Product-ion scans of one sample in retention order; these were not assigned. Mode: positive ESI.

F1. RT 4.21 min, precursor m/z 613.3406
613.339   100%

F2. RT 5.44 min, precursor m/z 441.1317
160.042   100% / 114.038   21% / 229.063   19% / 183.040   15% / 125.035   11% / 351.098   11% / 137.035   10% / 213.068   9% / 211.053   9% / 257.058   8% / 164.071   8% / 333.086   8% / 161.045   7% / 230.066   6% / 162.038   6% / 165.029   5% / 187.053   5% / 115.022   5% / 107.048   4% / 172.043   4% / 236.036   4%

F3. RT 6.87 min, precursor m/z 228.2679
228.267   100% / 212.237   11%

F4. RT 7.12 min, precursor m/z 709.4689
709.473   100% / 268.260   5%

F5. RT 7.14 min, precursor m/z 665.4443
665.445   100%

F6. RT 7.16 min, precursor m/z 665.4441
665.445   100%

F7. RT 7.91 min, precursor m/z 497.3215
184.073   100% / 104.108   19% / 497.324   17% / 185.078   9% / 478.326   7% / 125.000   5% / 455.207   4%

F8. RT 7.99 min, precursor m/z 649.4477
649.449   100% / 646.717   6%

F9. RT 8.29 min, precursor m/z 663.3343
663.335   100% / 543.386   7%

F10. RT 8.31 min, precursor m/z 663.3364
663.334   100% / 561.398   6% / 543.388   4%

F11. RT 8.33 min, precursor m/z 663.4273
663.427   100% / 661.429   7%

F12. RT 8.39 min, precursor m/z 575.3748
575.375   100% / 573.400   4%

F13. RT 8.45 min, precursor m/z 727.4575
727.460   100% / 641.340   3%

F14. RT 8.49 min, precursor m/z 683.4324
683.432   100% / 597.328   2%

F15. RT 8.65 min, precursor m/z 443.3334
443.334   100% / 441.324   12%

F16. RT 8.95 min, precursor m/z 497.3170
497.317   100% / 133.088   11% / 333.191   8% / 494.302   8% / 289.160   7% / 494.806   7% / 166.086   5% / 481.259   5% / 377.213   5% / 221.137   5%

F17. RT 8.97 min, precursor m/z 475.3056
475.305   100% / 473.342   29% / 144.076   6% / 177.110   6% / 375.213   5% / 133.090   5% / 166.088   5% / 377.219   5% / 282.281   5%

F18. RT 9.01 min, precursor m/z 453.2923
453.291   100% / 333.188   18% / 133.086   12%

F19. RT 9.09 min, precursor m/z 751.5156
751.516   100%

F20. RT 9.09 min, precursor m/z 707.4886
707.488   100% / 704.545   1%

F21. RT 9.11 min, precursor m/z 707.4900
707.489   100% / 704.424   1%

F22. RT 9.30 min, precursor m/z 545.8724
177.111   100% / 166.091   58% / 144.074   58% / 333.185   51% / 133.086   34% / 377.214   32% / 334.182   30% / 347.166   29% / 175.094   27%

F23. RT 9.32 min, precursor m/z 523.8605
133.086   100% / 177.113   58% / 144.074   51% / 333.188   40% / 377.213   31% / 221.134   31% / 166.088   30% / 327.204   29% / 413.272   23% / 195.125   21% / 134.088   20% / 102.071   19%

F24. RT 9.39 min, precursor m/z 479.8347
133.088   100% / 177.113   84% / 188.101   43% / 144.077   38% / 221.137   38% / 375.198   36% / 283.175   35% / 377.215   34% / 463.242   33% / 333.187   33% / 334.192   29% / 166.089   28% / 435.215   27%

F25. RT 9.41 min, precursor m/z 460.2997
460.299   100% / 133.084   11% / 177.113   9% / 377.209   9% / 458.345   8% / 333.186   7% / 457.356   7% / 233.063   7% / 166.092   6%

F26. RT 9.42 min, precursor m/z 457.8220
455.329   100% / 133.087   97% / 377.216   87% / 177.114   85% / 419.219   79% / 289.159   68%

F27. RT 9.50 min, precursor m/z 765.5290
765.529   100%

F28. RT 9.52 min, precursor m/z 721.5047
721.505   100% / 283.264   2%

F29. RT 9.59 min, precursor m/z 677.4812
677.481   100% / 676.409   1% / 676.076   1%

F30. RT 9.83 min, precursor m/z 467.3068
467.305   100% / 133.086   9% / 377.216   8% / 178.108   5% / 144.078   5% / 333.184   5%

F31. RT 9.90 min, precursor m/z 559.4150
559.416   100% / 556.379   3%

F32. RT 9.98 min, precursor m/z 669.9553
177.111   100% / 133.086   52% / 311.287   41% / 144.077   32% / 377.211   32% / 166.088   29% / 188.100   24%

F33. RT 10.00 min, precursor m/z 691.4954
691.495   100% / 650.426   2%

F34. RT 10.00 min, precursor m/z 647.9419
133.085   100% / 166.090   67% / 188.104   61% / 177.110   48% / 221.134   43% / 144.075   42% / 333.192   39% / 377.213   35% / 646.378   35% / 419.229   27% / 155.174   26% / 463.243   26% / 645.413   25% / 232.122   23%

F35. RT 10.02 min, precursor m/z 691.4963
691.496   100%

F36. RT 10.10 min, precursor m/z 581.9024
283.263   100% / 133.087   98% / 144.076   58% / 177.111   51% / 188.100   30% / 166.091   26% / 284.264   26% / 333.184   21% / 117.091   19% / 525.281   17% / 221.140   16%

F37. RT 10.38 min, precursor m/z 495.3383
495.339   100% / 381.280   4% / 173.152   4%

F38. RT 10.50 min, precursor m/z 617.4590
617.459   100% / 615.440   4%

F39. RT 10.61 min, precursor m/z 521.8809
173.152   100% / 133.086   91% / 177.110   89% / 427.300   70% / 507.421   50% / 429.285   47%

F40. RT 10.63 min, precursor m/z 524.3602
524.360   100% / 173.152   4% / 429.280   3% / 117.091   2% / 133.087   2% / 369.268   2% / 231.195   1% / 445.303   1%

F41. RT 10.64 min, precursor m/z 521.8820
173.153   100% / 115.110   63% / 117.089   39% / 429.283   37% / 311.226   35% / 175.133   33% / 177.114   32% / 387.259   27% / 231.201   26%

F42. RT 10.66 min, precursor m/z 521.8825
173.155   100% / 117.090   47% / 445.305   44% / 311.295   43% / 115.109   40% / 371.236   35% / 447.285   31%

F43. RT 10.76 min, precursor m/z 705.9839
144.077   100% / 177.111   87% / 377.217   79% / 133.085   65% / 166.090   51% / 221.139   47% / 188.101   47% / 210.116   46% / 658.369   34% / 243.123   32% / 499.363   32% / 457.318   31%

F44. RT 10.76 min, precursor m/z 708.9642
708.963   100% / 144.079   8% / 133.083   7% / 377.214   6% / 177.113   6% / 333.190   5% / 166.088   4% / 188.102   4%

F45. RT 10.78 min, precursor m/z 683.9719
166.089   100% / 144.076   66% / 177.110   56% / 133.084   55% / 210.121   41% / 297.314   34% / 333.184   33% / 455.327   30% / 377.209   27% / 421.236   26% / 375.196   26% / 199.123   25% / 569.299   24% / 188.100   22%

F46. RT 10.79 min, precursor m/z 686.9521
686.949   100% / 133.086   8% / 144.079   5% / 177.114   5% / 421.235   4% / 210.121   4% / 188.104   4% / 333.184   3%

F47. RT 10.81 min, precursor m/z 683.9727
133.085   100% / 177.112   62% / 188.103   39% / 221.141   26% / 144.074   25% / 166.090   24% / 377.210   20% / 680.454   16% / 421.240   13%

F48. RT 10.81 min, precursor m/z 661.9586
177.113   100% / 133.086   62% / 166.089   39% / 144.078   39% / 221.139   35% / 232.133   31% / 377.212   30% / 333.187   22% / 419.221   21% / 210.116   20% / 188.102   19% / 117.092   18% / 427.301   18% / 421.226   17%

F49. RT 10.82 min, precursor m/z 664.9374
664.939   100% / 177.112   10% / 144.078   8% / 166.089   7% / 221.132   7% / 188.104   6% / 377.219   5% / 133.086   5% / 375.192   5% / 463.247   4%

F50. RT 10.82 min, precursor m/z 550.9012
173.153   100%

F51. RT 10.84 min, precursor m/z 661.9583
133.085   100% / 144.077   73% / 177.111   66% / 659.470   62% / 166.088   56% / 421.241   39% / 377.216   35% / 188.101   32% / 221.137   29% / 210.115   24% / 175.099   22% / 178.117   21% / 358.265   16% / 529.375   16% / 658.366   15% / 131.074   14% / 507.284   14%

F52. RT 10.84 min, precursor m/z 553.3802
553.381   100% / 173.154   6% / 311.216   3%

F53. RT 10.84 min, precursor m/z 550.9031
173.153   100% / 115.111   42% / 231.193   21%

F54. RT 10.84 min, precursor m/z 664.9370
664.937   100% / 177.111   11% / 166.090   10% / 333.180   6% / 144.073   5% / 232.123   5% / 658.369   4% / 133.087   4% / 377.217   4%

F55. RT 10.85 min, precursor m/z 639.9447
133.085   100% / 144.076   56% / 177.111   54% / 221.137   28% / 377.212   28% / 188.100   25% / 102.067   17% / 333.184   15% / 421.239   14% / 613.339   13% / 469.342   12% / 166.090   11% / 569.306   11% / 485.345   11% / 419.228   10%

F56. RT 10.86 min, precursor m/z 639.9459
133.086   100% / 166.089   86% / 144.076   59% / 177.112   57% / 221.143   46% / 421.239   44% / 333.186   42% / 117.092   24% / 188.103   20% / 377.214   20% / 543.382   17%

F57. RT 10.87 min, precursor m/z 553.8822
553.882   100% / 173.153   8% / 115.111   3% / 231.197   2% / 369.257   2% / 371.237   2%

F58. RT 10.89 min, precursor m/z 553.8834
553.883   100% / 173.152   5% / 311.224   2% / 117.088   2% / 115.113   2% / 543.385   2% / 505.338   2%

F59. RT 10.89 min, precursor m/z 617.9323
133.085   100% / 615.439   84% / 177.111   67% / 144.076   66% / 166.092   43% / 377.213   37% / 124.082   31% / 188.102   29% / 613.342   28% / 333.189   23% / 221.135   21% / 375.196   21% / 419.216   20% / 421.241   19% / 199.102   19% / 155.097   18% / 210.114   16% / 427.299   15% / 175.097   13% / 513.374   13% / 422.242   13%

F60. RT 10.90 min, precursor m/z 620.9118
620.913   100% / 133.085   8% / 221.135   8% / 144.076   7% / 333.186   6% / 177.110   5% / 166.090   5% / 378.209   3%

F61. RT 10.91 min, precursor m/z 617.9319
615.440   100% / 133.085   90% / 144.077   62% / 177.114   56% / 155.098   32% / 166.088   27% / 122.064   26% / 146.092   23% / 457.313   21%

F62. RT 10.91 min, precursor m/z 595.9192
177.113   100% / 144.077   76% / 133.085   76% / 421.242   57% / 221.134   46% / 166.089   40% / 333.186   39% / 289.161   36% / 525.294   32% / 377.206   31% / 465.264   29% / 188.103   26% / 232.119   26% / 443.303   25% / 265.167   23%

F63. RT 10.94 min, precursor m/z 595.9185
133.085   100% / 144.078   75% / 177.108   73% / 178.113   54% / 421.239   44% / 166.086   42% / 188.102   41% / 289.159   39% / 131.069   38% / 375.196   37% / 102.066   37% / 377.221   37%

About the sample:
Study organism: Homo sapiens
Mass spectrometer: maXis
Material: child mattress dust
Health: no asthma
Title: Mattress Dust
Repository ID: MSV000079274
